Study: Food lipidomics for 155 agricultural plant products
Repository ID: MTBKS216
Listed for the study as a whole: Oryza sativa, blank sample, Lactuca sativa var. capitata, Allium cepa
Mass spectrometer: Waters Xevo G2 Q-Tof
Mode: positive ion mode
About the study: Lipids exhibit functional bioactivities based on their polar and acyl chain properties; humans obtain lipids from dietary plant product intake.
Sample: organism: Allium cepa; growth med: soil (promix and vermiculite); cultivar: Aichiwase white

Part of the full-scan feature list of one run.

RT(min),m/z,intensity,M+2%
10.06,910.830,7.4e2,-
10.06,758.578,7.1e2,-
10.06,893.534,5.9e2,-
10.06,912.851,3.8e2,-
10.07,959.867,5.0e2,-
10.07,129.104,4.5e2,-
10.07,871.573,1.5e3,-
10.07,782.575,6.5e2,-
10.07,688.484,3.6e2,-
10.07,575.496,3.1e2,-
10.08,985.905,1.0e3,-
10.08,783.569,3.5e2,-
10.08,688.499,3.2e2,-
10.08,958.878,8.6e2,-
10.09,427.375,3.6e2,-
10.09,1026.936,3.3e2,-
10.09,1059.998,8.6e2,-
10.10,170.124,7.2e2,-
10.10,796.805,4.8e2,-
10.10,1191.010,4.7e2,-
10.10,171.149,4.4e2,-
10.10,976.933,4.4e2,-
10.11,149.931,1.1e3,-
10.11,1060.015,1.0e3,-
10.11,986.907,3.9e2,-
10.11,716.501,3.1e2,-
10.11,1232.034,2.7e2,-
10.11,1150.884,2.7e2,-
10.12,537.447,2.8e2,-
10.12,848.831,8.3e2,26
10.12,118.080,6.1e2,-
10.12,169.132,2.8e2,-
10.13,190.956,5.4e2,-
10.13,1192.012,5.2e2,-
10.13,849.819,4.7e2,-
10.13,241.206,3.3e2,-
10.13,691.512,5.0e2,-
10.13,207.160,3.1e2,-
10.14,946.891,6.4e2,-
10.14,977.927,4.9e2,-
10.14,111.091,4.3e2,-
10.14,838.815,4.1e2,-
10.14,279.159,3.3e2,-
10.14,928.866,4.7e2,-
10.14,715.529,4.4e2,-
10.14,716.511,3.8e2,-
10.14,892.530,5.0e2,-
10.15,207.155,2.8e2,-
10.16,872.575,1.1e3,-
10.16,690.499,6.9e2,-
10.16,893.549,6.5e2,-
10.16,1048.919,4.8e2,-
10.16,758.568,4.3e2,-
10.16,793.837,3.2e2,-
10.16,877.836,6.4e2,-
10.16,714.508,5.4e2,-
10.16,1049.909,5.2e2,-
10.16,796.794,4.7e2,-
10.16,537.432,4.1e2,-
10.17,928.878,1.5e3,-
10.17,241.203,4.3e2,-
10.17,849.830,3.4e2,-
10.17,637.655,3.0e2,-
10.17,619.609,9.9e2,-
10.17,889.863,5.4e2,-
10.17,925.702,3.7e2,-
10.17,894.550,3.2e2,-
10.17,892.786,2.8e2,-
10.18,976.883,9.9e2,-
10.18,978.705,7.3e2,-
10.18,908.864,4.1e2,-
10.18,630.603,3.8e2,-
10.18,898.851,3.4e2,-
10.18,118.086,2.9e2,-
10.19,900.856,3.6e2,-
10.19,899.853,3.5e2,-
10.20,975.709,1.1e3,103
10.20,636.646,5.3e2,-
10.20,929.871,4.5e2,-
10.22,927.869,1.5e3,-
10.22,619.621,9.0e2,-
10.22,878.862,8.2e2,-
10.22,877.865,7.6e2,-
10.22,190.955,7.2e2,-
10.22,975.734,6.1e2,-
10.22,536.437,6.1e2,-
10.22,690.492,5.3e2,-
10.22,797.781,4.2e2,-
10.22,613.563,7.4e2,-
10.22,714.499,6.0e2,-
10.22,899.838,5.8e2,-
10.22,839.838,5.0e2,-
10.24,991.866,4.0e2,-
10.24,914.876,3.6e2,-
10.24,338.344,7.6e2,-
10.24,992.876,4.8e2,-
10.24,796.761,4.4e2,-
10.24,927.684,3.9e2,-
10.24,279.158,3.7e2,-
10.24,759.561,3.0e2,-
10.24,147.931,1.1e3,-
10.24,976.933,3.3e2,-
10.24,1039.692,3.2e2,-
10.25,111.091,3.2e2,-
10.25,690.515,1.2e3,-
10.25,912.864,9.4e2,-
10.25,392.286,4.1e2,-
10.25,111.095,3.2e2,-
10.26,950.813,1.1e3,-
10.26,536.416,9.0e2,-
10.26,190.963,3.9e2,-
10.26,873.576,3.0e2,-
10.26,976.697,2.9e2,-
10.26,888.837,1.5e3,-
10.26,950.851,9.0e2,-
10.27,913.861,7.1e2,-
10.27,650.673,5.8e2,-
10.27,892.531,3.1e2,-
10.27,872.581,9.9e2,-
10.28,170.129,1.1e3,-
10.28,714.516,5.4e2,-
10.28,934.897,3.7e2,-
10.28,715.509,3.4e2,-
10.28,241.199,3.3e2,-
10.28,167.037,3.1e2,-
10.28,893.545,6.4e2,-
10.28,338.341,4.4e2,-
10.28,129.104,3.3e2,-
10.28,171.149,5.3e2,-
10.29,935.878,3.6e2,-
10.29,934.874,3.4e2,-
10.29,188.959,6.2e2,-
10.29,537.434,3.7e2,-
10.29,758.588,3.4e2,-
10.30,149.025,8.2e2,-
10.30,139.122,4.2e2,-
10.31,894.562,3.4e2,-
10.31,536.432,6.3e2,-
10.31,118.088,4.5e2,-
10.31,782.562,4.4e2,-
10.31,759.572,3.6e2,-
10.31,714.507,6.6e2,-
10.31,783.570,4.5e2,-
10.31,719.448,2.9e2,-
10.32,170.127,1.0e3,-
10.32,690.528,7.3e2,-
10.32,756.561,4.2e2,-
10.32,950.835,4.0e2,-
10.32,279.154,2.9e2,-
10.32,667.722,1.5e3,-
10.32,871.568,7.5e2,-
10.32,688.502,5.2e2,-
10.32,707.749,4.7e2,-
10.33,338.346,7.2e2,-
10.33,692.737,4.2e2,-
10.33,681.726,3.2e2,-
10.33,690.500,5.7e2,-
10.33,207.160,2.8e2,-
10.34,118.086,3.7e2,-
10.34,680.735,3.0e2,-
10.34,712.484,2.8e2,-
10.34,871.580,9.4e2,-
10.34,714.535,5.1e2,-
10.34,714.495,4.8e2,-
10.34,575.516,3.0e2,-
10.34,149.022,1.1e3,-
10.34,893.552,6.5e2,-
10.34,207.154,4.6e2,-
10.34,894.540,4.0e2,-
10.34,758.577,3.7e2,-
10.35,649.683,1.1e3,-
10.35,1315.385,5.2e2,-
10.35,241.206,3.4e2,-
10.35,693.743,3.3e2,-
10.35,820.853,2.9e2,-
10.35,960.905,1.3e3,-
10.35,129.101,4.5e2,-
10.36,960.895,1.1e3,-
10.36,279.162,5.2e2,-
10.36,649.689,1.0e3,-
10.37,1206.064,1.5e3,-
10.37,968.901,1.2e3,-
10.37,1316.390,5.0e2,-
10.37,129.098,3.8e2,-
10.38,1018.768,6.5e2,-
10.38,190.957,8.5e2,-
10.38,1016.740,5.3e2,-
10.38,894.556,4.6e2,-
10.39,967.899,1.6e3,-
10.39,449.328,3.1e2,-
10.39,681.630,2.9e2,-
10.39,682.624,2.8e2,-
10.41,968.888,8.7e2,-
10.41,891.789,4.2e2,-
10.43,975.711,1.2e3,-
10.43,1017.743,7.7e2,-
10.43,1207.023,5.2e2,-
10.43,613.568,4.0e2,-
10.43,241.203,3.7e2,-
10.44,912.852,1.1e3,-
